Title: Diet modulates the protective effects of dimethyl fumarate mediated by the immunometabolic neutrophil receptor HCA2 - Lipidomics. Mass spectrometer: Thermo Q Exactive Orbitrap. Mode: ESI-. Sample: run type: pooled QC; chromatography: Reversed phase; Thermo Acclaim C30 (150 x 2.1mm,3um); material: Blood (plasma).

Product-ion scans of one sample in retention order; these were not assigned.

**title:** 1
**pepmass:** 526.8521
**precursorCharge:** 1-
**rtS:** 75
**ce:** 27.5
m/z (Th)	relative abundance
91.976	100.0
92.929	49.6
94.926	50.0
155.031	32.6
281.154	35.4
331.016	37.1
369.374	36.0
476.683	35.9
$$$$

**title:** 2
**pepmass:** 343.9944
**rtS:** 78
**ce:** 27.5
m/z (Th)	relative abundance
103.922	26.7
104.929	12.6
227.984	15.0
245.995	13.1
256.015	48.4
274.027	8.5
300.006	100.0
341.278	7.9
343.996	51.4
$$$$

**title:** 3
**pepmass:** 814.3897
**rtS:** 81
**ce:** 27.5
m/z (Th)	relative abundance
91.977	100.0
92.928	60.6
94.926	27.2
101.976	27.3
217.039	26.9
251.166	27.9
268.802	49.0
270.798	55.9
332.292	25.1
341.685	28.9
$$$$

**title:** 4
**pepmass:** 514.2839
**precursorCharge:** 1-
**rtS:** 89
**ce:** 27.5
m/z (Th)	relative abundance
57.145	5.1
91.977	0.5
514.285	100.0
$$$$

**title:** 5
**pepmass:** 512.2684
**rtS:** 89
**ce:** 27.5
m/z (Th)	relative abundance
56.921	4.2
91.975	12.7
276.751	5.0
382.369	5.1
512.269	100.0
$$$$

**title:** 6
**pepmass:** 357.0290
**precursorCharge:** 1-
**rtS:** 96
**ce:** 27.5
m/z (Th)	relative abundance
64.005	1.9
70.056	2.2
91.976	7.1
100.925	2.2
179.860	2.7
188.945	2.4
245.052	3.9
248.014	2.6
279.959	2.6
285.044	5.9
286.901	2.9
289.041	5.1
329.037	4.2
357.030	100.0
$$$$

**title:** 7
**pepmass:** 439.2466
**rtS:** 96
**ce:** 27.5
m/z (Th)	relative abundance
91.974	100.0
182.854	38.7
183.014	41.6
194.013	48.1
$$$$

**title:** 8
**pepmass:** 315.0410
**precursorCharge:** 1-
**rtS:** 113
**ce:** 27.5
m/z (Th)	relative abundance
73.971	0.6
104.975	0.6
109.890	0.6
177.944	0.6
199.031	1.8
227.063	1.2
229.041	0.9
243.020	0.8
271.052	12.6
289.062	4.1
315.042	100.0
$$$$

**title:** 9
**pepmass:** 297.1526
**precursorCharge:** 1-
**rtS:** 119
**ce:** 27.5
m/z (Th)	relative abundance
90.979	0.5
91.976	0.7
183.012	2.5
297.153	100.0
$$$$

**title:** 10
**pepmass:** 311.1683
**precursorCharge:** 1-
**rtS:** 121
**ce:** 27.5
m/z (Th)	relative abundance
67.100	1.5
91.974	1.8
91.979	2.1
104.025	1.4
108.966	1.5
165.859	1.5
268.962	1.6
293.213	3.3
311.169	100.0
$$$$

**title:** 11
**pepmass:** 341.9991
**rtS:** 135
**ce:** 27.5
m/z (Th)	relative abundance
91.975	39.5
197.797	32.0
209.797	37.2
254.021	62.9
278.058	34.0
298.010	100.0
342.000	95.2
$$$$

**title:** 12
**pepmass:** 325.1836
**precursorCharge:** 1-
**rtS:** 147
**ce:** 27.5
m/z (Th)	relative abundance
70.944	1.2
91.974	1.7
183.013	1.9
225.254	1.2
249.963	1.4
320.135	1.2
325.184	100.0
$$$$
